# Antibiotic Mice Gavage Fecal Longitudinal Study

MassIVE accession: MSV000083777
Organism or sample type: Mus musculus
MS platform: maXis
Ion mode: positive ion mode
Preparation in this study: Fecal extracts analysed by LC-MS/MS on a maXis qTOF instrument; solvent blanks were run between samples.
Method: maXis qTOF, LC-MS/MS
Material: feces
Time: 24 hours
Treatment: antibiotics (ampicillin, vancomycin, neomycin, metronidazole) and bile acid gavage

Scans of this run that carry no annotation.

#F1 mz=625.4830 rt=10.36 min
331.9523:76 455.9946:49 477.9914:92 540.0131:145 541.0115:59 621.9651:79 622.0276:999 623.0305:320

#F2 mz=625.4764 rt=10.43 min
393.9658:60 455.9785:77 476.0016:50 477.9902:42 540.0098:194 558.0142:52 622.0290:999 623.0385:341

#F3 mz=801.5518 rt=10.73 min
91.0558:59 117.0911:112 186.1278:70 220.8660:61 233.1770:83 306.2721:65 447.2834:86 467.8002:72 505.3363:69 506.3357:64 521.3047:191 522.3067:82 601.5114:60 621.4150:108 679.4703:69 745.5508:64 799.4467:60 801.5497:999

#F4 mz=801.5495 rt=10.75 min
81.0343:59 99.0801:50 135.1181:51 206.1404:59 209.0916:50 216.9251:50 233.1740:55 255.1563:65 283.2552:50 291.2164:55 331.2001:53 337.2715:54 351.2234:54 389.2523:69 521.2974:143 522.3060:70 633.5117:59 801.5453:999

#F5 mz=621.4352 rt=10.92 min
115.0466:613 115.0781:431 175.1384:500 197.1122:431 226.9524:545 232.0899:469 233.2198:439 292.9214:454 313.3246:439 319.2159:492 342.2060:492 447.2993:999 505.3515:659

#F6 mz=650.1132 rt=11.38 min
157.1034:74 216.9231:73 233.1739:116 302.2058:68 313.2039:67 351.7274:142 389.2455:84 438.7966:92 447.2954:75 448.2975:62 525.3521:63 563.3759:130 564.3853:60 621.4194:122 647.5263:137 648.1067:618 648.4468:999 648.5181:96

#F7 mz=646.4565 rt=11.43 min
99.0808:268 117.0923:999 175.1314:605 186.1280:451 215.1457:356 216.9234:365 233.1764:384 273.1848:480 313.1973:379 389.2494:426 409.2657:609 409.7790:293 429.2886:266 438.2900:396 447.2908:948 467.8126:242 505.3342:480 563.3864:272

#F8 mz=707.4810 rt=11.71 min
181.0791:59 303.2055:63 359.2515:116 368.0658:60 495.2615:250 496.2829:54 551.3201:148 607.3742:74 608.3944:77 639.4946:999 640.4951:531 641.5088:96 647.5226:65 663.4346:116

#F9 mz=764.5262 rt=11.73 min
99.0855:43 101.0723:999 102.0757:111 216.9202:95 233.2007:46 362.9256:49 398.9311:65 490.8751:45 499.0518:50 505.3545:50 639.4940:562 640.4258:49 640.5031:255

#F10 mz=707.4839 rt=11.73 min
123.1218:51 162.0532:45 200.9581:50 249.8959:44 285.0806:41 337.2728:52 427.1161:56 469.0805:61 495.2661:125 551.3375:125 607.3871:111 608.2626:51 639.4240:61 639.4936:999 640.5004:251 641.5070:73 663.4543:103 664.4545:77

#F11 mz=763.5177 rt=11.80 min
101.0715:999 102.0795:61 135.0070:53 180.1018:62 226.9519:119 242.9285:66 389.2537:116 429.7824:58 447.2891:137 465.3393:53 504.3210:55 505.3531:92 563.3817:61 608.3846:74 639.4559:107 639.5031:267 640.4946:65

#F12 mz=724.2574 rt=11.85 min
190.9181:50 685.3724:110 685.4373:999 686.3382:48 686.4431:276 687.4386:70

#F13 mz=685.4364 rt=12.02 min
158.9642:57 175.1334:25 215.1467:25 216.9229:88 218.9170:26 226.9496:97 352.8964:35 380.2483:25 438.2918:25 447.2921:35 560.5041:76 561.5056:32 563.3794:41 619.4758:25 621.4150:25 667.4597:39 667.7962:43 685.4368:999
